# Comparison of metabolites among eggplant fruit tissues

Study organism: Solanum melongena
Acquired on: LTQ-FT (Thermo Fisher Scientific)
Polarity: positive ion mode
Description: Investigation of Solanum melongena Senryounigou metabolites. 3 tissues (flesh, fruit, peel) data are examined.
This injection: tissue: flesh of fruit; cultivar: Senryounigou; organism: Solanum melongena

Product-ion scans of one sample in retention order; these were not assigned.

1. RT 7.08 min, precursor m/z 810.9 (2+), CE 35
No.       m/z       Int.
1         666.1     185
2         680.2     488
3         681.0     110
4         722.6     160
5         736.6     999
6         737.5     161
7         787.8     92
8         788.6     83
9         1164.6    155
10        1165.6    127

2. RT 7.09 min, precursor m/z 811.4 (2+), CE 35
No.       m/z       Int.
1         666.1     173
2         680.1     639
3         681.0     118
4         722.6     141
5         736.7     999
6         737.5     276
7         788.0     109
8         788.7     155
9         793.2     111
10        1164.7    234

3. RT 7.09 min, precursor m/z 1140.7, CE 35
No.       m/z       Int.
1         1010.7    52
2         1053.7    39
3         1081.6    999
4         1082.6    646
5         1083.6    186
6         1084.7    92
7         1111.6    34
8         1121.7    347
9         1122.7    146
10        1123.7    99

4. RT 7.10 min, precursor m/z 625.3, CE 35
No.       m/z       Int.
1         381.5     63
2         395.4     90
3         411.2     89
4         413.3     410
5         414.4     103
6         593.4     61
7         594.4     66
8         606.8     55
9         607.4     999
10        608.4     323

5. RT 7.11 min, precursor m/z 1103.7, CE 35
No.       m/z       Int.
1         485.3     129
2         486.4     113
3         647.4     160
4         665.3     999
5         666.4     298
6         892.4     143
7         1043.4    191
8         1044.6    105
9         1083.6    166
10        1084.8    158

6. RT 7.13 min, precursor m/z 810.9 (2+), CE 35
No.       m/z       Int.
1         666.2     192
2         680.1     802
3         722.6     201
4         736.5     999
5         737.2     781
6         787.9     125
7         788.7     128
8         1164.6    236
9         1165.6    140
10        1221.6    120

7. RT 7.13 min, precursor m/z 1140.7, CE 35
No.       m/z       Int.
1         1010.7    43
2         1053.6    35
3         1081.6    999
4         1082.6    602
5         1083.6    225
6         1084.7    78
7         1121.7    374
8         1122.7    232
9         1123.7    108
10        1124.7    52

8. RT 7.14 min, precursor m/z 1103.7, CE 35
No.       m/z       Int.
1         486.2     165
2         607.4     180
3         647.4     174
4         665.4     999
5         666.4     393
6         893.3     133
7         1043.4    388
8         1044.5    271
9         1083.7    203
10        1084.6    131

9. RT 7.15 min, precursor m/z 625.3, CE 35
No.       m/z       Int.
1         381.2     50
2         395.3     127
3         411.2     37
4         413.2     465
5         414.3     59
6         560.1     33
7         593.4     65
8         607.3     999
9         608.4     279
10        609.4     32

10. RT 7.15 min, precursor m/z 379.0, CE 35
No.       m/z       Int.
1         310.0     999
2         311.0     136
3         312.1     271

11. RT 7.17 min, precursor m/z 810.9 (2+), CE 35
No.       m/z       Int.
1         666.2     229
2         679.9     571
3         680.6     446
4         722.7     212
5         736.4     999
6         737.2     850
7         788.0     173
8         788.7     165
9         1164.6    374
10        1165.5    170

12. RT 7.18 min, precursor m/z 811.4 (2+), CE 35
No.       m/z       Int.
1         666.2     194
2         679.8     298
3         680.6     353
4         722.7     156
5         736.6     999
6         737.6     170
7         788.1     208
8         793.3     114
9         1164.6    222
10        1165.5    145

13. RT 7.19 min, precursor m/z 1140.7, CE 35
No.       m/z       Int.
1         1010.5    41
2         1011.7    41
3         1053.7    30
4         1081.6    999
5         1082.7    543
6         1083.6    252
7         1084.7    49
8         1121.6    413
9         1122.7    183
10        1123.8    93

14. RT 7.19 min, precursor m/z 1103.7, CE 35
No.       m/z       Int.
1         485.3     114
2         486.3     148
3         647.4     206
4         665.3     999
5         666.4     436
6         892.4     137
7         1043.5    265
8         1044.4    165
9         1083.7    261
10        1084.6    140

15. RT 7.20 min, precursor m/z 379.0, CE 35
No.       m/z       Int.
1         310.1     999
2         311.1     117
3         312.1     290

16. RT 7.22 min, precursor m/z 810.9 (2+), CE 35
No.       m/z       Int.
1         666.2     213
2         679.9     363
3         680.6     330
4         722.7     131
5         736.7     999
6         737.7     174
7         788.6     107
8         1164.6    176
9         1165.6    105
10        1221.6    86

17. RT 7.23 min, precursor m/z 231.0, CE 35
No.       m/z       Int.
1         70.0      191
2         142.2     253
3         168.1     220
4         185.1     178
5         189.2     140
6         194.1     116
7         212.0     999
8         213.1     374
9         214.2     620
10        221.4     160

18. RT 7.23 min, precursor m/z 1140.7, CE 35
No.       m/z       Int.
1         1010.5    49
2         1081.7    999
3         1082.7    436
4         1083.7    195
5         1084.6    52
6         1112.6    39
7         1121.7    366
8         1122.7    196
9         1123.7    113
10        1124.6    39

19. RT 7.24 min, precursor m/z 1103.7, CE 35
No.       m/z       Int.
1         607.4     92
2         647.4     199
3         665.4     999
4         666.5     280
5         892.4     115
6         1043.5    330
7         1044.5    229
8         1045.6    92
9         1083.6    190
10        1084.8    117

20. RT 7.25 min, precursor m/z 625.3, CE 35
No.       m/z       Int.
1         381.3     105
2         395.4     137
3         411.3     91
4         412.7     70
5         413.3     477
6         414.3     118
7         593.4     72
8         594.4     47
9         607.3     999
10        608.3     429

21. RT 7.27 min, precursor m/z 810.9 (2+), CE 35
No.       m/z       Int.
1         666.6     161
2         680.1     999
3         681.0     165
4         722.8     263
5         736.4     786
6         737.1     898
7         788.1     215
8         793.3     144
9         1164.6    263
10        1165.5    179

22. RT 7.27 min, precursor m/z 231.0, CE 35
No.       m/z       Int.
1         124.2     125
2         134.1     115
3         142.1     133
4         152.5     106
5         169.0     126
6         176.2     220
7         184.1     164
8         212.2     999
9         213.2     937
10        214.2     556

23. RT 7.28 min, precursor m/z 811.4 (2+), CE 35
No.       m/z       Int.
1         666.1     129
2         679.9     369
3         680.5     308
4         722.7     107
5         736.7     999
6         737.4     124
7         787.9     117
8         788.6     87
9         1164.6    148
10        1165.6    101

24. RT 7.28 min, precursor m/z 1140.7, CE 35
No.       m/z       Int.
1         1010.6    57
2         1053.6    37
3         1081.6    999
4         1082.7    553
5         1083.7    230
6         1084.6    55
7         1121.7    330
8         1122.7    225
9         1123.8    56
10        1124.8    29

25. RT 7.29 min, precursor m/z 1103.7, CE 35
No.       m/z       Int.
1         485.4     106
2         486.4     106
3         647.3     232
4         648.4     105
5         665.3     999
6         666.3     439
7         892.3     174
8         1043.5    414
9         1044.5    210
10        1083.7    261

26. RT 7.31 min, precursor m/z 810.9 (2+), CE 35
No.       m/z       Int.
1         665.8     96
2         666.5     95
3         680.1     607
4         681.1     152
5         722.6     137
6         736.7     999
7         737.6     213
8         788.2     167
9         1164.7    209
10        1165.6    107

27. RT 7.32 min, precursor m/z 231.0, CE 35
No.       m/z       Int.
1         129.0     131
2         142.2     183
3         184.0     361
4         187.2     151
5         201.2     153
6         202.2     205
7         211.3     122
8         212.2     999
9         213.2     517
10        214.2     501

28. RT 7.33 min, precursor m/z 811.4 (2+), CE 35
No.       m/z       Int.
1         665.8     106
2         666.7     110
3         680.1     562
4         681.0     111
5         722.6     142
6         736.7     999
7         737.6     190
8         788.1     152
9         1164.6    191
10        1165.7    107

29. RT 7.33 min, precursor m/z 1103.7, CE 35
No.       m/z       Int.
1         485.5     119
2         486.3     113
3         647.4     156
4         665.4     999
5         666.3     368
6         892.4     115
7         1043.5    418
8         1044.5    225
9         1083.7    221
10        1084.7    133

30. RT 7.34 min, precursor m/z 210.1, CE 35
No.       m/z       Int.
1         175.0     82
2         193.0     999
3         194.0     45

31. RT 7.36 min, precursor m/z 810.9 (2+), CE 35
No.       m/z       Int.
1         666.1     236
2         679.9     332
3         680.6     290
4         722.6     173
5         736.7     999
6         737.6     169
7         788.6     99
8         793.2     96
9         1164.6    178
10        1165.5    108

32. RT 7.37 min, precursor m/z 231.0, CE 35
No.       m/z       Int.
1         142.1     157
2         145.2     129
3         167.9     99
4         182.3     143
5         184.1     305
6         184.9     228
7         202.2     119
8         212.0     999
9         213.1     604
10        214.1     441

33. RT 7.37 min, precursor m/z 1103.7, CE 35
No.       m/z       Int.
1         485.3     150
2         486.3     137
3         647.4     198
4         665.3     999
5         666.4     343
6         892.5     98
7         1043.5    295
8         1044.5    243
9         1083.7    183
10        1084.7    131

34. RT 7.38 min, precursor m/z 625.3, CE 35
No.       m/z       Int.
1         381.3     54
2         395.4     151
3         411.5     50
4         413.3     381
5         414.4     89
6         450.0     33
7         593.5     37
8         594.5     55
9         607.4     999
10        608.4     276

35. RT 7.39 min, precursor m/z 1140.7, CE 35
No.       m/z       Int.
1         1010.6    47
2         1011.6    47
3         1081.7    999
4         1082.7    517
5         1083.7    234
6         1084.7    68
7         1112.6    30
8         1121.7    372
9         1122.6    232
10        1123.7    79

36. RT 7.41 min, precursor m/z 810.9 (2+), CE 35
No.       m/z       Int.
1         666.2     164
2         680.1     575
3         681.1     164
4         722.7     151
5         736.6     999
6         737.5     177
7         788.2     150
8         1065.5    108
9         1164.6    216
10        1165.6    96

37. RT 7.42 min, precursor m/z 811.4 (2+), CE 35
No.       m/z       Int.
1         666.1     224
2         680.1     560
3         681.1     112
4         723.2     90
5         736.6     999
6         737.6     242
7         788.2     221
8         1164.6    158
9         1165.6    113
10        1221.7    88

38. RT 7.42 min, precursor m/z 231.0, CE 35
No.       m/z       Int.
1         141.9     160
2         145.2     131
3         159.0     135
4         168.1     165
5         184.1     155
6         194.1     149
7         202.2     229
8         212.1     999
9         213.1     398
10        214.1     243

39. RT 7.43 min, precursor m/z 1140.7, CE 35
No.       m/z       Int.
1         1010.6    41
2         1011.6    33
3         1081.6    999
4         1082.7    631
5         1083.7    219
6         1084.8    58
7         1111.6    45
8         1121.6    410
9         1122.7    214
10        1123.7    103

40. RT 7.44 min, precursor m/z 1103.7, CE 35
No.       m/z       Int.
1         485.4     127
2         607.3     155
3         647.4     280
4         665.3     999
5         666.4     343
6         892.5     143
7         1043.4    351
8         1044.4    191
9         1083.6    189
10        1084.6    183

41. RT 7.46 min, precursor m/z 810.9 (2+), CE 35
No.       m/z       Int.
1         666.1     152
2         680.1     613
3         681.1     133
4         722.7     165
5         736.6     999
6         737.6     210
7         788.1     201
8         1065.6    99
9         1164.6    188
10        1165.6    138

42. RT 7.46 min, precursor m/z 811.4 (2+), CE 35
No.       m/z       Int.
1         666.1     127
2         680.1     629
3         681.1     162
4         722.6     166
5         736.7     999
6         737.5     172
7         787.9     113
8         788.6     105
9         1164.6    209
10        1165.6    111

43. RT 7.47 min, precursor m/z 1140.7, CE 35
No.       m/z       Int.
1         1011.7    44
2         1054.8    32
3         1081.6    999
4         1082.6    630
5         1083.7    247
6         1084.8    97
7         1121.6    491
8         1122.7    240
9         1123.7    92
10        1124.6    44

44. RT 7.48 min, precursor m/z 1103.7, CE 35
No.       m/z       Int.
1         485.5     112
2         607.4     149
3         647.4     234
4         665.3     999
5         666.4     283
6         667.4     97
7         1043.6    263
8         1044.5    176
9         1083.6    238
10        1084.6    96

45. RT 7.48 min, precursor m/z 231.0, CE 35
No.       m/z       Int.
1         142.0     102
2         168.0     285
3         171.3     87
4         184.0     338
5         185.0     100
6         194.0     130
7         202.2     113
8         212.2     999
9         213.1     487
10        214.3     410

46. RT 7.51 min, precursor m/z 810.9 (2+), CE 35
No.       m/z       Int.
1         666.2     186
2         680.1     507
3         680.9     94
4         723.0     84
5         736.7     999
6         737.6     208
7         788.2     179
8         1164.6    142
9         1165.6    149
10        1221.6    98

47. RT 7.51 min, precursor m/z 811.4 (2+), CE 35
No.       m/z       Int.
1         665.9     102
2         666.5     118
3         680.1     658
4         681.1     93
5         722.6     163
6         736.7     999
7         737.6     216
8         788.1     121
9         793.2     107
10        1164.6    167

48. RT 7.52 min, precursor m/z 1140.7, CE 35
No.       m/z       Int.
1         1010.5    49
2         1011.6    48
3         1053.7    36
4         1081.7    999
5         1082.7    564
6         1083.6    208
7         1084.6    62
8         1121.7    375
9         1122.7    197
10        1123.7    84

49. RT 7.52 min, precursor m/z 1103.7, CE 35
No.       m/z       Int.
1         486.3     116
2         647.3     221
3         648.3     92
4         665.4     999
5         666.3     334
6         892.3     155
7         1043.5    409
8         1044.6    201
9         1083.6    271
10        1084.6    98

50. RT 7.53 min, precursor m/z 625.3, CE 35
No.       m/z       Int.
1         381.3     77
2         395.4     134
3         396.5     51
4         411.3     47
5         413.2     420
6         414.3     119
7         593.3     150
8         607.3     999
9         608.4     297
10        609.4     45

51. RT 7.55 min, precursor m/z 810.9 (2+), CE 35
No.       m/z       Int.
1         666.0     242
2         666.7     185
3         679.8     595
4         680.5     540
5         722.6     308
6         736.4     999
7         737.1     897
8         1164.6    337
9         1165.7    191
10        1221.6    151

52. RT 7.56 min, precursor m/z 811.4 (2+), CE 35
No.       m/z       Int.
1         665.8     98
2         680.1     553
3         681.1     110
4         722.7     152
5         736.6     999
6         737.6     226
7         788.2     130
8         1065.6    93
9         1164.6    160
10        1165.6    133

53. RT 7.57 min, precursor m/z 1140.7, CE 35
No.       m/z       Int.
1         1010.7    40
2         1011.8    32
3         1053.6    35
4         1081.7    999
5         1082.6    733
6         1083.6    257
7         1084.6    69
8         1121.6    416
9         1122.6    248
10        1123.7    100

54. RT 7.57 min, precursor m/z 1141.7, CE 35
No.       m/z       Int.
1         1011.6    32
2         1053.6    44
3         1081.6    999
4         1082.7    615
5         1083.7    245
6         1084.7    95
7         1111.7    41
8         1121.6    417
9         1122.7    210
10        1123.7    94

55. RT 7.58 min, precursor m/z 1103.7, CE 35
No.       m/z       Int.
1         485.4     173
2         647.4     187
3         665.3     999
4         666.4     402
5         1043.4    407
6         1044.5    291
7         1045.5    103
8         1083.6    228
9         1084.6    162
10        1085.7    127

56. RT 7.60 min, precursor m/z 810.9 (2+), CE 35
No.       m/z       Int.
1         666.1     132
2         680.2     518
3         681.1     100
4         722.7     111
5         736.7     999
6         737.6     202
7         788.1     176
8         1065.5    95
9         1164.7    180
10        1165.6    87

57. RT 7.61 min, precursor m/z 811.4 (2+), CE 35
No.       m/z       Int.
1         666.2     154
2         680.1     539
3         681.1     116
4         722.7     146
5         736.6     999
6         737.6     218
7         788.1     140
8         1065.5    76
9         1164.6    190
10        1165.6    103

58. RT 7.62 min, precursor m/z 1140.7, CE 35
No.       m/z       Int.
1         1010.6    46
2         1081.6    999
3         1082.6    598
4         1083.7    215
5         1084.7    66
6         1111.2    23
7         1121.7    381
8         1122.6    184
9         1123.8    90
10        1124.7    25

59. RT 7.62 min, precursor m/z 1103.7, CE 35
No.       m/z       Int.
1         607.4     116
2         647.4     155
3         665.3     999
4         666.4     377
5         834.4     106
6         892.5     140
7         1043.5    312
8         1044.6    244
9         1083.7    155
10        1084.6    128

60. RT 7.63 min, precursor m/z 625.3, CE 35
No.       m/z       Int.
1         381.3     183
2         382.4     60
3         395.3     83
4         396.3     118
5         413.3     577
6         414.4     137
7         593.3     176
8         594.3     48
9         607.3     999
10        608.4     340
